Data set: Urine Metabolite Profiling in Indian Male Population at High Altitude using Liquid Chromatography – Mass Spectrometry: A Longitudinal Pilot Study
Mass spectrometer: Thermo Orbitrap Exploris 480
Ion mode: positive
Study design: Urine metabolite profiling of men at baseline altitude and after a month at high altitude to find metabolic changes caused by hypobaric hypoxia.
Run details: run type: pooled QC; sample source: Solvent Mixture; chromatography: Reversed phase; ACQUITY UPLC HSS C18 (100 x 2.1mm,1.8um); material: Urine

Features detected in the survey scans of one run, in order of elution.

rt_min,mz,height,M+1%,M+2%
4.72,331.0965,2.8e6,-,-
4.72,178.0502,2.7e6,-,-
4.72,295.1657,2.4e6,-,-
4.72,227.1395,2.3e6,-,-
4.72,199.0968,2.2e6,-,-
4.72,127.0755,2.2e6,-,-
4.73,230.1027,1.0e7,13,-
4.73,212.0921,7.0e6,-,-
4.73,229.1187,6.6e6,-,-
4.73,232.1547,4.7e6,-,-
4.73,214.1441,4.1e6,-,-
4.73,218.1026,4.1e6,-,-
4.73,342.0872,3.9e6,-,-
4.73,670.2171,3.1e6,31,-
4.73,306.1011,3.0e6,-,-
4.73,197.0811,2.8e6,-,-
4.73,200.0920,2.6e6,-,-
4.73,579.1505,2.5e6,-,-
4.73,228.0870,2.5e6,-,-
4.73,184.0971,2.2e6,-,-
4.75,102.1278,1.9e7,-,-
4.75,199.1444,1.7e7,11,-
4.75,412.1974,1.1e7,24,-
4.75,201.1601,6.3e6,-,-
4.75,354.1401,4.2e6,-,-
4.75,252.1459,4.1e6,-,-
4.75,346.2230,4.1e6,18,-
4.75,361.1036,3.6e6,26,-
4.75,242.6661,3.5e6,-,-
4.75,158.1178,3.3e6,-,-
4.75,214.1077,3.1e6,-,-
4.75,186.1491,2.5e6,-,-
4.75,262.1190,2.2e6,-,-
4.77,344.2073,1.9e7,20,-
4.77,168.0479,1.6e7,13,-
4.77,222.0989,1.1e7,-,-
4.77,165.0548,1.1e7,-,-
4.77,190.0534,9.3e6,-,-
4.77,207.1131,7.1e6,-,-
4.77,270.1340,4.4e6,-,-
4.77,366.2029,3.7e6,-,-
4.77,150.1027,2.8e6,-,-
4.77,183.0654,2.5e6,-,-
4.78,162.0585,1.2e7,-,-
4.78,130.0500,8.4e6,-,-
4.78,298.1653,6.8e6,-,-
4.78,119.0162,5.1e6,-,-
4.78,295.1328,5.1e6,-,-
4.78,463.1931,4.5e6,19,-
4.78,288.0306,4.0e6,-,-
4.78,102.0551,4.0e6,-,-
4.78,438.0974,3.8e6,-,-
4.78,456.1079,3.4e6,-,-
4.80,208.0641,1.5e7,-,-
4.80,521.1242,7.4e6,-,-
4.80,191.0375,5.1e6,-,-
4.80,336.1117,4.1e6,-,-
4.80,304.0490,3.6e6,-,-
4.80,343.1619,3.2e6,-,-
4.80,265.1551,2.7e6,-,-
4.80,146.0272,2.7e6,-,-
4.80,127.0214,2.5e6,-,-
4.80,396.1872,2.4e6,-,-
4.80,399.1042,2.3e6,-,-
4.80,362.1387,2.2e6,-,-
4.80,434.1665,2.2e6,-,-
4.81,218.1390,1.2e7,-,-
4.81,281.1500,8.9e6,-,-
4.81,270.0435,8.1e6,19,-
4.81,339.0717,6.3e6,-,-
4.81,203.1393,4.4e6,-,-
4.81,241.1187,4.3e6,-,-
4.81,328.2123,4.2e6,-,-
4.81,190.1077,4.2e6,-,-
4.81,155.0705,4.1e6,-,-
4.81,328.1760,3.8e6,-,-
4.81,324.1445,2.3e6,-,-
4.83,296.1497,1.4e7,-,-
4.83,346.1866,1.2e7,-,-
4.83,448.1947,8.9e6,-,-
4.83,441.1512,8.0e6,-,-
4.83,106.0500,6.5e6,-,-
4.83,312.1559,5.5e6,-,-
4.83,173.0811,4.8e6,-,-
4.83,282.0976,3.4e6,-,-
4.83,407.1854,3.2e6,-,-
4.83,324.1923,3.1e6,-,-
4.83,169.0974,2.4e6,-,-
4.83,283.0495,2.2e6,-,-
4.85,357.1299,1.7e7,19,8
4.85,127.0755,1.6e7,-,-
4.85,381.1511,1.3e7,17,-
4.85,303.1078,1.1e7,-,-
4.85,164.0709,8.7e6,-,-
4.85,254.1504,7.0e6,-,-
4.85,304.0820,6.1e6,-,-
4.85,343.1005,5.9e6,-,-
4.85,216.1234,5.0e6,-,-
4.85,130.1592,5.0e6,-,-
4.85,139.1232,3.8e6,-,-
4.85,707.3254,3.5e6,84,-
4.85,179.1181,3.3e6,-,-
4.85,232.1183,3.2e6,-,-
4.85,707.5761,3.1e6,-,-
4.85,285.0973,3.1e6,-,-
4.85,362.0853,3.0e6,-,-
4.85,942.7651,2.8e6,127,-
4.85,640.2067,2.7e6,-,-
4.85,164.0378,2.3e6,-,-
4.85,280.1218,2.2e6,-,-
4.85,322.0926,2.1e6,-,-
4.85,264.0905,2.1e6,-,-
4.85,227.1394,2.0e6,-,-
4.86,144.0809,1.3e7,18,-
4.86,300.1810,7.5e6,16,-
4.86,283.1755,5.9e6,-,-
4.86,390.1402,5.7e6,-,-
4.86,300.2021,4.4e6,-,-
4.86,816.8597,3.3e6,81,-
4.86,283.1292,3.0e6,-,-
4.86,201.1125,2.6e6,-,-
4.86,348.2023,2.1e6,-,-
4.88,102.1278,1.6e7,-,-
4.88,236.0955,8.1e6,-,-
4.88,184.0607,7.1e6,-,-
4.88,185.0811,6.0e6,-,-
4.88,390.1952,4.4e6,-,-
4.88,396.1408,4.3e6,-,-
4.88,161.1075,4.2e6,-,-
4.88,179.0705,2.7e6,-,-
4.88,372.1846,2.1e6,-,-
4.89,269.1500,1.3e7,13,-
4.89,257.1500,1.1e7,10,-
4.89,309.1426,9.7e6,-,-
4.89,275.1606,9.7e6,12,15
4.89,326.1602,6.9e6,-,-
4.89,302.1603,5.2e6,-,-
4.89,231.1343,3.4e6,-,-
4.89,270.1340,3.4e6,-,-
4.89,925.4496,3.1e6,24,-
4.89,179.0739,2.5e6,-,-
4.89,267.1344,2.5e6,-,-
4.91,593.1920,1.1e7,20,-
4.91,725.2201,1.0e7,-,-
4.91,453.1624,5.1e6,-,-
4.91,192.1056,4.4e6,-,-
4.91,317.1234,4.1e6,-,-
4.91,293.1500,2.4e6,-,-
4.93,295.0751,1.7e7,-,-
4.93,271.0751,1.4e7,-,-
4.93,368.1380,1.2e7,12,-
4.93,426.1450,9.5e6,19,-
4.93,358.1437,7.6e6,-,-
4.93,314.0840,7.0e6,-,-
4.93,166.0323,5.4e6,-,-
4.93,225.0695,5.4e6,-,-
4.93,647.1458,5.3e6,-,-
4.93,325.1510,4.6e6,-,-
4.93,162.0548,3.6e6,-,-
4.93,140.0170,3.6e6,-,-
4.93,305.1862,3.6e6,-,-
4.93,269.0594,3.5e6,-,-
4.93,434.1666,3.4e6,-,-
4.93,351.0416,3.4e6,-,-
4.93,226.3708,2.6e6,-,-
4.93,253.0646,2.2e6,-,-
4.94,314.1814,8.9e6,-,-
4.94,297.1548,6.9e6,-,-
4.94,328.1031,6.2e6,16,-
4.94,197.1287,6.1e6,-,-
4.94,319.1367,5.3e6,-,-
4.94,309.1086,3.2e6,-,-
4.94,438.0973,3.0e6,-,-
4.94,342.2128,2.6e6,-,-
4.94,391.1617,2.6e6,-,-
4.94,304.1219,2.5e6,-,-
4.94,110.0602,2.5e6,-,-
4.94,184.0429,2.3e6,-,-
4.94,196.0607,2.3e6,-,-
4.94,167.1545,2.1e6,-,-
4.96,233.1288,1.4e7,12,-
4.96,502.1288,1.2e7,-,-
4.96,346.2230,1.1e7,24,-
4.96,441.1512,8.7e6,28,-
4.96,153.0912,4.8e6,-,-
4.96,360.2024,3.9e6,-,-
4.96,295.1656,3.5e6,-,-
4.96,342.2394,2.9e6,-,-
4.96,294.1376,2.8e6,-,-
4.96,164.0201,2.8e6,-,-
4.96,171.1018,2.6e6,-,-
4.98,327.0507,1.5e7,11,15
4.98,304.1759,1.2e7,14,-
4.98,493.2818,1.1e7,-,-
4.98,670.2172,7.1e6,36,-
4.98,266.1140,5.9e6,-,-
4.98,227.1030,4.6e6,-,-
4.98,249.0873,4.2e6,-,-
4.98,311.0702,4.2e6,-,-
4.98,210.1128,3.9e6,-,-
4.98,286.1402,2.8e6,-,-
4.98,230.1027,2.2e6,-,-
4.98,185.0712,2.1e6,-,-
4.99,257.1864,1.5e7,-,-
4.99,480.1542,1.2e7,21,-
4.99,490.1288,6.4e6,-,-
4.99,166.1229,4.9e6,-,-
4.99,170.0603,3.6e6,-,-
4.99,248.1415,3.1e6,-,-
4.99,338.1274,2.5e6,-,-
5.01,409.2341,1.7e7,20,-
5.01,326.0876,1.1e7,-,-
5.01,333.1162,9.4e6,-,-
5.01,232.1184,5.2e6,17,-
5.01,330.1189,4.9e6,-,-
5.01,291.1707,3.3e6,-,-
5.01,420.1873,3.1e6,-,-
5.01,328.1761,3.0e6,-,-
5.01,334.1138,2.5e6,-,-
5.01,278.1059,2.3e6,-,-
5.01,168.1134,2.3e6,-,-
5.01,269.1388,2.1e6,-,-
5.02,328.1608,1.0e7,-,-
5.02,251.1395,7.3e6,-,-
5.02,254.1028,5.8e6,-,-
5.02,277.1186,5.5e6,-,-
5.02,259.1656,5.4e6,-,-
5.02,300.1446,5.2e6,-,-
5.02,283.1293,4.9e6,-,-
5.02,576.1297,4.8e6,40,-
5.02,179.0739,3.2e6,-,-
5.02,340.1760,2.9e6,-,-
5.02,396.1872,2.9e6,-,-
5.02,318.1011,2.6e6,-,-
5.02,261.0909,2.5e6,-,-
5.02,303.1015,2.4e6,-,-
5.04,118.0653,2.0e7,11,-
5.04,394.1715,1.6e7,24,-
5.04,122.0602,1.3e7,7,-
5.04,366.1401,1.3e7,18,-
5.04,411.2498,1.1e7,24,-
5.04,314.1967,1.1e7,14,-
5.04,202.0478,7.0e6,-,-
5.04,278.1426,3.5e6,-,-
5.04,173.0811,3.5e6,-,-
5.04,303.1556,3.3e6,-,-
5.04,217.1074,3.3e6,-,-
5.04,155.0705,2.7e6,-,-
5.04,226.3725,2.6e6,-,-
5.04,209.1288,2.4e6,-,-
5.04,273.1272,2.4e6,-,-
5.04,376.1244,2.4e6,-,-
5.06,267.1232,1.2e7,20,-
5.06,123.0442,8.3e6,-,-
5.06,398.2028,4.9e6,17,-
5.06,230.0485,4.6e6,-,-
5.06,285.1338,4.5e6,-,-
5.06,320.1708,4.2e6,-,-
5.06,198.0586,3.7e6,-,-
5.06,181.0629,3.4e6,-,-
5.06,166.0865,3.1e6,-,-
5.06,249.1124,2.6e6,-,-
5.06,207.1019,2.3e6,-,-
5.06,404.1561,2.1e6,-,-
5.06,255.1343,2.0e6,-,-
5.07,164.0378,1.2e7,-,-
5.07,250.1112,9.0e6,-,-
5.07,236.0955,5.6e6,-,-
5.07,436.1457,5.2e6,-,-
5.07,247.0869,4.5e6,-,-
5.07,392.1195,3.9e6,-,-
5.07,122.0272,3.5e6,-,-
5.07,1153.5422,2.9e6,142,-
5.07,265.0975,2.7e6,-,-
5.07,308.1168,2.7e6,-,-
5.07,263.0952,2.5e6,-,-
5.07,302.1239,2.1e6,-,-
5.07,149.0599,2.1e6,-,-
5.09,206.0848,1.5e7,-,-
5.09,279.6865,1.2e7,37,-
5.09,199.1444,7.0e6,-,-
5.09,316.2123,5.3e6,-,-
5.09,400.1244,3.8e6,-,-
5.09,294.1376,3.4e6,-,-
5.09,148.0396,3.3e6,-,-
5.09,166.0501,3.2e6,-,-
5.09,180.0715,3.1e6,-,-
5.09,224.0921,3.1e6,-,-
5.09,289.1763,2.5e6,-,-
5.10,335.1971,1.8e7,19,-
5.10,174.1127,1.7e7,8,-
5.10,156.1021,1.6e7,9,-
5.10,188.0743,1.0e7,9,-
5.10,166.1229,8.4e6,-,-
5.10,159.1017,8.2e6,-,-
5.10,313.1399,6.1e6,-,-
5.10,335.1342,5.4e6,-,-
5.10,200.1285,5.1e6,-,-
5.10,317.1237,4.9e6,-,-
5.10,177.0549,4.5e6,-,-
5.10,141.0912,4.2e6,-,-
5.10,218.1390,4.2e6,-,-
5.10,357.1163,3.0e6,-,-
5.10,187.0968,3.0e6,-,-
5.10,261.0795,2.8e6,-,-
5.10,352.1510,2.6e6,-,-
5.10,342.2392,2.6e6,-,-
5.10,437.1775,2.5e6,-,-
5.10,123.0806,2.2e6,-,-
5.10,214.0536,2.1e6,-,-
5.10,359.0737,2.1e6,-,-
5.12,263.1394,1.8e7,15,-
5.12,418.1353,9.0e6,-,-
5.12,262.1112,8.8e6,-,-
5.12,202.0713,7.1e6,-,-
5.12,269.1136,5.9e6,-,-
5.12,190.1077,5.3e6,-,-
5.12,241.1188,4.6e6,-,-
5.12,332.1345,4.0e6,-,-
5.12,144.1021,4.0e6,-,-
5.12,167.0705,2.5e6,-,-
5.12,225.0762,2.3e6,-,-
5.12,207.0655,2.2e6,-,-
5.12,172.0971,2.1e6,-,-
5.12,428.1924,2.0e6,-,-
5.14,102.1279,1.7e7,-,-
5.14,545.1380,1.3e7,20,-
5.14,226.1076,7.8e6,-,-
5.14,170.0603,4.5e6,-,-
5.14,344.1346,4.1e6,-,-
5.14,310.1654,3.6e6,-,-
5.14,339.1081,3.1e6,-,-
5.14,380.1923,2.9e6,-,-
5.14,203.0819,2.7e6,-,-
5.14,358.1139,2.6e6,-,-
5.14,551.2356,2.4e6,-,-
5.14,466.2292,2.3e6,-,-
5.14,369.0824,2.3e6,-,-
5.14,317.2076,2.1e6,-,-
5.14,320.1167,2.1e6,-,-
5.15,425.2291,1.3e7,25,-
5.15,409.1648,9.6e6,18,-
5.15,279.1013,7.1e6,-,-
5.15,344.2073,6.7e6,17,-
5.15,182.0814,6.6e6,-,-
5.15,278.1061,6.3e6,-,-
5.15,290.1967,5.9e6,-,-
5.15,441.1513,4.3e6,21,-
5.15,578.1876,3.3e6,-,-
5.15,144.0810,2.8e6,-,-
5.15,412.2533,2.4e6,-,-
5.15,217.1590,2.2e6,-,-
5.17,344.2285,1.3e7,16,-
5.17,225.1238,5.2e6,-,-
5.17,327.2019,5.1e6,-,-
5.17,566.2276,4.5e6,22,-
5.17,244.1318,4.1e6,-,-
5.17,401.2038,3.5e6,-,-
5.17,360.1772,3.4e6,-,-
5.17,119.0857,3.0e6,-,-
5.17,305.1249,3.0e6,-,-
5.17,230.1027,2.7e6,-,-
5.17,209.1175,2.7e6,-,-
5.17,356.1937,2.4e6,-,-
5.17,198.1128,2.2e6,-,-
5.17,195.0767,2.2e6,-,-
5.17,418.1716,2.1e6,-,-
5.19,129.0659,8.9e6,-,-
5.19,304.0490,4.8e6,-,-
5.19,507.2446,4.1e6,-,-
5.19,344.1822,3.4e6,-,-
5.19,181.0723,2.1e6,-,-
5.20,174.1491,1.1e7,-,-
5.20,342.1918,1.0e7,-,-
5.20,225.0617,6.1e6,-,-
5.22,390.1401,7.8e6,-,-
5.22,527.2508,3.1e6,-,-
5.22,608.2931,2.9e6,-,-
5.23,303.0746,7.8e6,-,-
5.23,220.0971,7.7e6,-,-
5.23,226.3719,7.2e6,-,-
5.23,404.2289,4.2e6,-,-
5.25,131.0534,1.9e7,-,-
5.25,219.1131,1.5e7,13,-
5.25,101.0710,7.8e6,-,-
5.25,226.3702,6.8e6,-,-
5.25,236.1649,6.1e6,-,-
5.25,329.2077,4.5e6,-,-
5.25,358.2077,3.9e6,-,-
5.25,284.0920,2.1e6,-,-
5.25,202.0865,2.1e6,-,-
5.27,310.1766,6.5e6,-,-
5.27,393.1526,6.4e6,-,-
5.27,789.3052,4.9e6,-,-
5.27,831.2878,4.0e6,53,-
5.27,102.0551,2.5e6,-,-
5.28,381.1883,1.6e7,-,-
5.28,265.1331,7.0e6,-,-
5.28,300.1808,5.0e6,-,-
5.28,525.1948,4.4e6,-,-
